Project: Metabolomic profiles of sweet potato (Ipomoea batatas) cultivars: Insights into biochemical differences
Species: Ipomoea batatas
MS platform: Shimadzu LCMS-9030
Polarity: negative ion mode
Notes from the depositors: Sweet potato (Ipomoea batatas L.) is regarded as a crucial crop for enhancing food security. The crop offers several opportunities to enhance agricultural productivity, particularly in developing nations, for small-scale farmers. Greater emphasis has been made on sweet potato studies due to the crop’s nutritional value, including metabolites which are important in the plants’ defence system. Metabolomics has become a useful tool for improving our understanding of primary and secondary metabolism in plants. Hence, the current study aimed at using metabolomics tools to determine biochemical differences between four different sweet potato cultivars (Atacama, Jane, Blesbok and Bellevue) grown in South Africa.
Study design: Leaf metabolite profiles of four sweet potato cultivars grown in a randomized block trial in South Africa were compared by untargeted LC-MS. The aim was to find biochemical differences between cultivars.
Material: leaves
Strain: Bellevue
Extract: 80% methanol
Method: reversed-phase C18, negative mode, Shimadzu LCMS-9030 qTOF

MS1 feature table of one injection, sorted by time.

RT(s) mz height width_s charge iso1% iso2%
31 646.895 1.2e3 1 - - -
31 644.899 1.1e3 1 - - -
31 845.861 1.1e3 1 - - -
31 903.852 1.0e3 1 1 87 53
31 655.884 1.0e3 2 - - -
31 901.848 1.0e3 1 - - -
31 391.938 1.0e3 2 - - -
31 275.056 1.0e3 2 - - -
31 587.907 2.5e3 2 - - -
31 626.886 1.9e3 2 - - -
31 560.910 1.6e3 1 1 43 -
31 730.877 1.5e3 1 - - -
31 361.944 1.4e3 3 - - -
31 846.858 1.3e3 1 - - -
31 402.918 1.1e3 3 - - -
31 932.844 1.0e3 1 - - -
31 616.900 1.0e3 2 - - -
31 875.847 9.7e2 1 1 87 -
31 844.860 9.4e2 1 - - -
32 987.834 1.0e3 1 - - -
32 614.899 1.0e3 1 - - -
32 986.817 9.3e2 1 - - -
32 672.867 1.9e3 1 - - -
32 674.869 1.0e3 1 - - -
32 645.871 9.5e2 1 - - -
32 557.887 3.6e3 1 - - -
32 470.901 2.7e3 1 - - -
32 510.881 2.1e3 1 - - -
32 671.868 1.7e3 1 - - -
32 511.883 1.2e3 1 - - -
32 754.829 9.4e2 1 - - -
32 443.907 2.9e3 1 - - -
32 444.905 2.9e3 2 1 45 -
32 396.900 2.8e3 1 1 39 60
32 526.867 1.9e3 1 - - -
32 512.880 1.7e3 1 - - -
32 668.843 1.5e3 1 1 66 -
32 471.904 1.5e3 1 - - -
33 276.956 2.9e3 3 - - -
33 642.844 2.2e3 1 - - -
33 641.845 2.1e3 1 - - -
33 528.867 1.8e3 1 - - -
33 476.860 1.5e3 1 - - -
33 356.920 2.7e3 1 1 32 54
33 638.823 2.3e3 1 1 58 -
33 560.820 1.6e3 1 - - -
33 444.879 1.5e3 1 - - -
33 278.917 1.5e3 1 - - -
33 478.859 1.2e3 1 - - -
33 562.821 1.2e3 1 - - -
33 362.879 1.2e3 1 - - -
33 608.804 2.3e3 1 - - -
33 446.840 2.0e3 1 - - -
33 722.786 1.7e3 1 - - -
33 448.838 1.2e3 1 - - -
33 130.983 1.1e3 3 - - -
33 468.991 1.1e3 1 - - -
33 382.136 2.0e3 2 1 42 -
33 336.130 1.4e3 2 - - -
33 248.897 1.4e3 1 - - -
33 430.853 1.3e3 1 - - -
33 692.767 1.3e3 1 - - -
33 332.860 1.1e3 1 - - -
33 684.740 1.1e3 1 - - -
33 148.949 1.0e3 2 - - -
33 516.813 1.0e3 1 - - -
33 600.775 9.9e2 1 - - -
33 432.852 1.2e3 1 - - -
33 514.814 1.2e3 1 - - -
33 598.780 1.1e3 1 - - -
33 494.823 9.6e2 1 - - -
33 416.821 9.5e2 1 - - -
34 400.835 2.3e3 2 - - -
34 402.833 2.1e3 1 - - -
34 401.016 1.7e3 3 - - -
34 316.872 1.6e3 1 - - -
34 232.911 1.4e3 2 - - -
34 319.052 9.8e2 2 - - -
34 318.871 9.6e2 1 - - -
34 415.146 2.6e3 3 - - -
34 296.882 1.1e3 2 - - -
34 128.959 2.4e3 2 - - -
34 545.114 1.4e3 2 - - -
34 286.854 1.3e3 1 - - -
34 118.930 9.6e2 2 - - -
35 145.949 1.0e3 2 - - -
35 545.009 9.1e2 2 - - -
35 275.017 2.8e3 2 - - -
35 461.048 2.9e3 2 1 19 45
35 299.098 1.6e3 5 - - -
35 253.093 1.2e3 4 - - -
36 446.153 1.1e3 2 - - -
36 264.989 1.8e3 3 - - -
36 447.136 1.4e3 1 - - -
36 460.168 9.1e2 1 - - -
36 607.211 3.4e3 4 1 27 -
36 401.131 2.2e3 2 - - -
36 437.071 1.6e3 4 - - -
36 149.045 1.4e3 4 - - -
36 415.042 1.3e3 5 - - -
36 431.142 1.3e3 1 - - -
36 477.147 1.1e3 3 - - -
36 478.039 1.0e3 5 - - -
36 217.030 3.2e3 6 - - -
36 395.060 1.9e3 3 - - -
36 451.019 1.8e3 7 - - -
36 486.220 1.5e3 2 - - -
36 365.049 1.4e3 2 - - -
37 289.070 1.2e3 7 - - -
37 161.045 3.8e3 10 - - -
37 445.121 1.1e3 6 - - -
37 146.045 9.9e2 7 - - -
37 607.106 1.1e3 5 - - -
37 151.061 9.8e2 5 - - -
37 267.072 1.5e3 7 - - -
37 453.017 1.2e3 7 - - -
38 507.158 2.0e3 4 - - -
38 242.052 1.7e3 7 - - -
38 110.985 1.1e3 10 - - -
38 549.168 1.4e3 4 1 38 -
38 191.502 1.3e3 2 - - -
38 191.383 1.1e3 3 - - -
38 435.127 2.9e3 4 1 24 -
38 475.131 2.7e3 4 1 22 -
38 254.052 2.1e3 6 - - -
38 365.077 1.8e3 5 - - -
39 533.136 1.4e3 3 - - -
39 195.051 2.3e3 6 - - -
39 181.072 1.9e3 8 - - -
39 239.077 1.6e3 8 - - -
39 379.107 9.8e2 2 - - -
39 191.400 9.3e2 1 - - -
39 390.110 1.1e3 5 - - -
39 223.046 1.1e3 7 - - -
40 333.062 3.0e3 5 - - -
40 571.093 2.0e3 11 - - -
40 245.043 1.2e3 7 - - -
40 319.008 1.1e3 8 - - -
40 191.469 1.1e3 2 - - -
40 191.275 9.5e2 5 - - -
40 291.049 9.2e2 8 - - -
40 129.019 2.6e3 10 - - -
40 318.058 1.3e3 15 - - -
40 337.078 9.4e2 5 - - -
40 452.962 1.1e3 2 - - -
40 259.023 9.8e2 9 - - -
40 329.927 1.1e3 10 - - -
41 362.998 3.6e3 8 - - -
41 364.901 1.5e3 8 - - -
41 241.012 1.2e3 4 - - -
41 421.040 3.6e3 11 - - -
41 289.033 1.3e3 6 - - -
41 547.039 2.1e3 9 - - -
41 191.314 1.2e3 3 - - -
41 303.049 9.8e2 8 - - -
41 191.167 9.2e2 1 - - -
41 400.954 1.6e3 8 - - -
41 191.397 9.5e2 1 - - -
41 304.992 9.2e2 6 - - -
42 191.152 1.4e3 4 - - -
42 470.959 1.3e3 6 - - -
42 356.927 9.9e2 14 - - -
42 498.915 9.6e2 6 - - -
42 496.915 2.2e3 8 - - -
42 726.898 1.1e3 7 - - -
42 682.949 1.1e3 4 - - -
42 134.047 1.1e3 6 - - -
43 219.014 1.0e3 10 - - -
43 594.886 1.8e3 6 - - -
43 688.943 2.0e3 7 - - -
43 650.987 2.0e3 4 - - -
43 460.959 1.8e3 6 - - -
43 245.042 1.0e3 1 - - -
43 824.871 9.3e2 6 - - -
43 433.003 3.2e3 7 1 21 -
43 442.975 2.8e3 8 1 29 -
44 459.963 1.4e3 7 - - -
44 417.018 1.2e3 7 - - -
44 556.930 2.6e3 6 - - -
44 540.947 1.2e3 6 - - -
44 374.998 9.8e2 11 - - -
44 672.958 1.2e3 5 - - -
44 405.020 3.1e3 8 - - -
44 480.933 1.0e3 4 - - -
44 435.959 1.5e3 7 - - -
45 326.944 1.9e3 9 - - -
45 444.974 1.1e3 6 - - -
45 473.915 1.2e3 6 - - -
45 318.971 1.3e3 6 - - -
46 371.883 1.0e3 16 - - -
46 452.977 1.0e3 5 - - -
46 191.153 1.5e3 2 - - -
47 281.051 9.6e2 16 - - -
47 440.082 1.0e3 14 - - -
47 459.136 1.0e3 9 - - -
47 540.952 9.8e2 2 - - -
47 205.035 3.6e3 13 1 13 -
47 191.150 9.6e2 2 - - -
47 147.030 1.4e3 7 - - -
47 513.116 1.4e3 12 - - -
